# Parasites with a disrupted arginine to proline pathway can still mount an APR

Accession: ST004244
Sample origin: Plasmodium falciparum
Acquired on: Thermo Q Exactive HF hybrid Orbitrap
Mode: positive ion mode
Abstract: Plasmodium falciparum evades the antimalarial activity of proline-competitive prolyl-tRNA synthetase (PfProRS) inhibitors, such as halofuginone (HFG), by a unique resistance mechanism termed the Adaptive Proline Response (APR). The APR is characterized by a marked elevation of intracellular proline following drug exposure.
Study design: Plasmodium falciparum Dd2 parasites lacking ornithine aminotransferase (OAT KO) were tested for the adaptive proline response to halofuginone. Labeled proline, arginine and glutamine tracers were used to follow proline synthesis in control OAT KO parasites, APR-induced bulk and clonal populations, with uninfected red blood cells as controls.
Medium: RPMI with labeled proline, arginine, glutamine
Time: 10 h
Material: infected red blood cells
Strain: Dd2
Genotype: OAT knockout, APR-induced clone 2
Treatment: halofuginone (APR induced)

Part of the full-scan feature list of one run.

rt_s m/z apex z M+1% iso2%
248 198.185 3.7e6 1 14 -
248 194.067 8.2e5 1 9 -
249 158.027 1.1e6 - - -
250 141.000 3.9e5 - - -
251 196.170 2.7e6 - - -
251 100.076 2.7e6 - - -
251 194.068 6.5e5 - - -
252 279.093 1.1e6 - - -
252 102.128 4.3e5 - - -
252 125.090 1.4e6 - - -
253 125.091 1.3e6 - - -
253 102.128 4.3e5 - - -
253 158.027 9.2e5 - - -
253 199.189 4.8e5 - - -
254 100.076 2.8e6 1 6 -
254 158.027 1.1e6 - - -
254 187.225 2.3e6 - - -
254 130.159 5.5e5 - - -
255 100.076 2.6e6 - - -
255 671.159 7.4e5 1 43 -
255 139.050 6.0e5 1 8 -
255 74.096 4.2e5 - - -
255 121.040 4.0e5 1 8 -
255 196.170 2.5e6 - - -
255 141.000 4.2e5 - - -
256 125.090 1.2e6 1 4 -
256 199.189 4.9e5 - - -
256 74.096 3.8e5 - - -
256 654.132 1.1e6 - - -
256 619.158 5.8e5 - - -
256 177.044 5.2e5 - - -
257 198.185 3.6e6 - - -
257 618.155 1.5e6 - - -
257 196.170 2.6e6 - - -
257 125.090 1.3e6 - - -
257 130.159 6.4e5 - - -
257 665.164 6.1e5 1 19 -
257 655.136 4.0e5 - - -
257 102.128 3.9e5 - - -
258 717.164 1.0e6 1 42 31
258 144.081 9.4e5 1 11 -
258 664.161 1.5e6 - - -
258 700.137 5.8e5 - - -
259 196.170 2.6e6 - - -
259 114.092 5.5e5 - - -
259 139.050 4.1e5 - - -
259 195.088 8.8e5 - - -
259 130.159 8.3e5 - - -
259 179.041 5.8e5 - - -
259 74.096 4.2e5 - - -
259 102.128 4.0e5 - - -
259 100.076 2.4e6 - - -
260 198.185 3.6e6 1 14 -
260 125.090 1.3e6 - - -
260 141.000 4.5e5 - - -
260 100.076 2.7e6 - - -
260 158.027 1.6e6 - - -
261 195.123 2.2e6 - - -
261 179.041 5.6e5 - - -
261 199.189 4.4e5 1 7 -
262 125.091 1.2e6 - - -
262 158.027 1.6e6 - - -
262 179.041 5.1e5 - - -
262 198.185 3.5e6 1 1 -
262 196.170 2.5e6 - - -
262 130.159 1.0e6 - - -
263 195.123 2.4e6 - - -
263 114.092 4.6e5 - - -
263 650.182 2.0e6 1 35 -
263 703.184 9.6e5 1 37 28
264 141.000 5.1e5 - - -
264 195.123 2.5e6 - - -
264 158.027 1.4e6 - - -
264 114.092 4.1e5 1 9 -
265 195.123 2.5e6 1 10 -
265 130.159 1.4e6 - - -
265 179.041 5.4e5 - - -
266 158.027 1.6e6 - - -
266 216.085 9.8e5 - - -
266 298.096 2.7e6 - - -
266 100.076 2.5e6 - - -
266 125.091 1.1e6 - - -
267 125.090 1.2e6 - - -
267 130.159 1.7e6 - - -
267 314.091 1.7e6 1 12 4
267 179.041 5.8e5 - - -
267 102.128 3.9e5 - - -
268 196.170 2.5e6 - - -
268 158.027 1.8e6 - - -
268 141.000 6.6e5 - - -
268 100.076 2.7e6 - - -
268 199.189 4.7e5 - - -
269 196.170 2.4e6 - - -
269 198.185 3.7e6 1 13 1
269 118.065 7.9e5 - - -
269 158.027 2.0e6 - - -
269 125.091 1.0e6 - - -
269 141.000 7.4e5 - - -
271 196.170 2.4e6 - - -
271 265.003 6.8e5 - - -
271 141.000 6.9e5 - - -
271 130.159 2.2e6 - - -
271 100.076 2.8e6 - - -
272 158.027 2.1e6 - - -
272 216.085 1.3e6 - - -
272 141.000 8.1e5 - - -
274 125.091 9.2e5 - - -
274 118.065 9.0e5 - - -
275 141.000 7.5e5 - - -
275 100.076 2.6e6 - - -
275 130.159 2.7e6 - - -
277 125.090 9.4e5 - - -
277 186.217 4.2e5 - - -
277 102.128 4.4e5 - - -
277 118.065 9.5e5 - - -
278 158.027 2.4e6 - - -
278 216.085 1.3e6 - - -
278 100.076 2.7e6 - - -
278 196.170 2.6e6 - - -
278 195.088 7.3e5 - - -
278 74.096 5.0e5 - - -
279 198.185 3.7e6 - - -
279 118.065 9.5e5 - - -
279 139.050 5.3e5 - - -
280 158.027 2.4e6 - - -
280 550.629 5.2e5 1 41 -
280 130.159 3.4e6 - - -
280 202.217 1.0e6 - - -
280 158.027 2.4e6 - - -
281 196.170 2.6e6 - - -
281 216.085 1.3e6 - - -
281 141.000 8.8e5 - - -
281 130.159 3.7e6 - - -
281 186.217 6.0e5 - - -
282 141.000 8.7e5 - - -
282 139.050 8.4e5 - - -
282 74.096 4.8e5 - - -
282 196.170 2.4e6 - - -
283 141.000 8.7e5 - - -
284 601.519 1.8e6 1 41 -
284 599.503 6.4e5 1 42 -
284 225.098 4.9e5 - - -
284 603.535 2.1e6 - - -
284 244.263 1.3e6 - - -
285 604.538 8.2e5 - - -
285 575.503 9.2e5 1 35 -
286 196.170 2.1e6 - - -
286 141.000 1.0e6 - - -
287 196.170 2.3e6 - - -
287 326.378 1.2e6 1 23 3
287 577.519 9.4e5 1 36 13
287 118.065 9.1e5 - - -
287 313.273 8.0e5 1 19 -
287 187.219 3.6e5 - - -
287 242.284 1.3e6 1 16 -
288 360.362 7.6e5 1 27 -
288 298.346 1.7e6 1 25 -
289 198.185 3.3e6 - - -
289 256.300 4.7e5 1 16 -
290 196.170 2.5e6 - - -
290 270.315 1.2e6 1 18 -
290 198.185 3.4e6 - - -
290 158.027 2.2e6 - - -
290 286.274 5.8e5 - - -
290 358.331 4.8e5 1 27 -
290 80.948 3.8e5 - - -
290 244.263 2.0e6 - - -
291 216.085 1.4e6 - - -
291 141.000 9.4e5 - - -
291 158.027 2.7e6 1 7 -
291 186.217 1.1e6 - - -
292 316.284 4.1e5 - - -
292 203.220 4.1e5 - - -
292 198.185 3.3e6 - - -
293 202.217 2.8e6 - - -
293 272.294 8.5e5 1 19 -
293 187.219 8.4e5 1 16 -
293 317.324 2.5e6 - - -
293 196.170 2.5e6 - - -
293 330.300 1.9e6 1 21 -
293 300.289 1.7e6 1 17 -
293 239.149 1.1e6 1 13 -
293 304.284 7.9e5 - - -
293 179.041 6.3e5 - - -
293 709.072 5.4e5 - - -
293 332.315 4.5e5 - - -
293 283.050 4.1e5 - - -
293 86.096 3.8e5 - - -
293 244.263 2.5e6 1 16 -
293 144.982 9.4e5 - - -
293 187.144 9.2e5 - - -
294 198.185 3.3e6 - - -
294 196.170 2.3e6 - - -
294 118.065 9.2e5 - - -
294 164.057 6.0e5 - - -
294 100.076 2.5e6 - - -
295 131.162 7.4e5 - - -
295 182.190 5.0e5 - - -
295 284.331 3.9e5 1 23 -
295 497.060 6.8e5 - - -
295 501.054 6.0e5 - - -
295 145.097 4.7e5 - - -
295 196.170 2.2e6 - - -
296 118.065 7.9e5 - - -
296 108.081 4.1e5 - - -
296 290.296 6.8e5 - - -
296 285.047 6.5e5 - - -
296 72.071 4.1e5 - - -
297 158.027 1.8e6 - - -
297 164.057 9.3e5 1 7 -
297 187.144 9.7e5 1 12 -
299 158.027 1.8e6 - - -
299 144.982 1.6e6 1 5 43
299 187.144 8.3e5 - - -
299 187.225 1.6e6 - - -
299 141.000 6.6e5 - - -
299 165.113 4.8e5 - - -
300 158.027 1.6e6 1 7 -
300 143.118 4.5e5 - - -
300 158.096 4.6e5 1 11 -
300 177.044 7.4e5 - - -
300 442.059 4.6e5 - - -
300 145.097 4.1e5 - - -
301 179.041 6.9e5 - - -
301 187.225 1.1e6 - - -
301 108.081 4.0e5 - - -
301 216.085 9.6e5 - - -
301 74.096 4.1e5 - - -
302 158.027 1.8e6 - - -
303 100.076 2.4e6 - - -
303 141.000 6.9e5 - - -
303 165.114 8.3e5 - - -
303 196.170 2.2e6 - - -
303 711.069 1.1e6 - - -
303 102.128 6.5e5 1 8 -
303 138.043 5.3e5 1 6 -
304 444.056 1.2e6 - - -
304 499.057 8.0e5 - - -
304 199.189 4.4e5 1 6 -
304 141.000 6.2e5 - - -
305 713.066 1.3e6 - - -
305 165.113 9.6e5 - - -
306 118.065 6.2e5 - - -
306 391.053 4.7e5 - - -
307 143.118 1.6e6 1 8 -
307 165.113 1.0e6 - - -
307 122.097 7.0e5 1 9 -
308 141.000 5.0e5 - - -
309 158.027 1.6e6 - - -
309 108.081 4.1e5 - - -
309 338.050 2.0e6 - - -
309 196.170 1.9e6 - - -
309 143.118 1.4e6 - - -
309 446.053 1.3e6 - - -
309 165.113 1.1e6 - - -
309 336.053 1.0e6 - - -
309 715.063 9.8e5 - - -
309 448.050 8.3e5 - - -
309 287.044 4.7e5 - - -
309 100.076 2.0e6 - - -
310 340.047 1.6e6 - - -
310 179.041 7.1e5 - - -
310 118.065 5.6e5 - - -
310 393.050 4.9e5 - - -
310 177.043 7.1e5 - - -
310 342.044 6.7e5 - - -
310 717.060 5.5e5 - - -
311 718.537 5.0e5 1 46 -
311 165.113 1.1e6 - - -
311 692.521 1.1e6 1 38 10
311 173.021 4.6e5 - - -
312 74.096 5.0e5 - - -
312 651.534 6.6e5 1 46 -
312 118.065 5.8e5 - - -
312 337.273 5.8e5 1 26 -
312 653.550 5.1e5 1 54 -
312 690.505 4.8e5 1 45 -
312 625.518 2.6e6 1 42 -
312 775.547 1.7e6 1 45 -
312 627.534 1.6e6 1 48 -
312 794.591 9.0e5 1 46 13
312 623.502 8.1e5 1 54 -
312 173.021 6.6e5 - - -
312 98.984 5.3e5 - - -
312 101.071 4.4e5 - - -
312 629.551 4.1e5 1 49 -
313 792.574 3.4e6 1 48 -
313 790.558 2.5e6 1 47 -
313 339.289 1.8e6 1 22 -
313 764.542 1.8e6 1 37 -
313 788.542 1.3e6 1 40 -
313 591.535 1.2e6 1 48 10
313 597.488 1.1e6 1 50 -
313 773.532 1.0e6 1 44 -
313 589.519 1.0e6 1 50 -
313 771.515 8.0e5 1 46 -
313 747.517 7.7e5 1 49 -
313 777.564 4.8e5 1 48 -
313 261.037 4.5e5 - - -
313 313.273 4.2e5 1 21 -
313 573.487 1.9e6 1 44 -
313 749.531 1.8e6 1 45 12
313 493.389 1.3e6 1 29 5
313 549.488 1.3e6 1 44 7
313 467.373 1.1e6 1 32 6
313 563.503 7.4e5 1 43 9
313 449.148 5.8e5 1 26 -
313 495.404 4.3e5 1 29 -
313 466.175 5.4e5 1 24 -
313 647.391 4.6e5 1 41 -
313 762.526 4.6e5 1 48 -
314 74.096 6.7e5 - - -
314 172.133 4.9e5 - - -
314 198.185 3.2e6 - - -
314 137.046 2.5e6 - - -
315 196.170 2.4e6 - - -
315 158.027 1.7e6 - - -
315 268.104 6.9e5 1 14 -
315 141.000 6.3e5 - - -
315 216.085 1.1e6 - - -
316 186.222 1.9e6 - - -
316 300.201 7.0e5 - - -
316 172.133 6.3e5 - - -
316 283.175 5.0e5 1 14 -
316 198.185 3.5e6 - - -
316 118.065 7.4e5 - - -
318 616.176 5.4e5 1 43 12
318 100.076 2.9e6 - - -
318 196.170 2.7e6 - - -
318 250.988 1.3e6 - - -
318 279.093 1.2e6 - - -
319 158.027 1.9e6 - - -
319 216.085 1.0e6 - - -
319 137.046 1.7e6 - - -
319 186.222 1.5e6 - - -
319 74.096 1.3e6 - - -
319 100.076 2.8e6 - - -
320 100.076 2.9e6 - - -
321 100.076 2.9e6 - - -
321 250.987 1.3e6 - - -
321 216.085 1.0e6 - - -
322 158.027 1.9e6 - - -
322 198.185 3.8e6 - - -
323 100.076 3.0e6 - - -
323 172.133 7.5e5 - - -
323 118.065 7.6e5 - - -
324 196.170 2.8e6 - - -
324 216.085 1.1e6 - - -
325 279.093 1.3e6 - - -
325 137.046 1.1e6 - - -
325 186.222 1.1e6 - - -
325 118.065 7.9e5 - - -
326 265.003 4.6e5 - - -
326 100.076 2.9e6 - - -
328 158.027 2.1e6 - - -
328 216.085 1.1e6 - - -
328 141.000 7.2e5 - - -
329 74.096 1.5e6 - - -
329 80.948 4.4e5 - - -
329 196.170 2.8e6 - - -
329 100.076 3.0e6 - - -
329 250.988 1.9e6 - - -
329 195.088 1.0e6 - - -
329 284.099 9.8e5 1 11 -
329 296.045 5.7e5 1 5 -
330 158.027 2.0e6 1 7 -
331 172.133 9.4e5 - - -
331 118.065 7.8e5 - - -
331 197.173 4.2e5 - - -
332 152.057 2.1e6 - - -
332 158.027 1.9e6 - - -
332 216.085 1.1e6 - - -
333 158.027 1.9e6 - - -
333 549.416 3.8e5 2 64 -
333 100.076 3.1e6 - - -
333 196.170 3.0e6 - - -
333 776.558 1.6e6 1 49 -
333 216.085 1.0e6 - - -
333 172.133 8.6e5 - - -
333 774.541 7.7e5 1 49 -
334 780.589 2.5e6 1 49 14
334 779.576 1.1e6 - - -
334 100.076 3.0e6 - - -
335 778.573 2.3e6 - - -
335 186.222 6.0e5 - - -
335 748.526 9.9e5 1 49 -
335 172.133 7.7e5 - - -
335 750.542 2.9e6 1 45 -
335 216.085 9.2e5 - - -
335 344.227 8.1e5 1 21 -
335 153.054 4.4e5 1 6 -
336 724.527 2.8e6 1 45 11
336 790.537 8.4e5 1 45 -
336 118.065 7.6e5 - - -
336 197.173 4.2e5 - - -
336 792.553 1.2e6 1 50 -
336 174.039 8.1e5 - - -
337 216.085 1.1e6 - - -
337 100.076 2.7e6 - - -
337 794.568 1.4e6 1 51 26
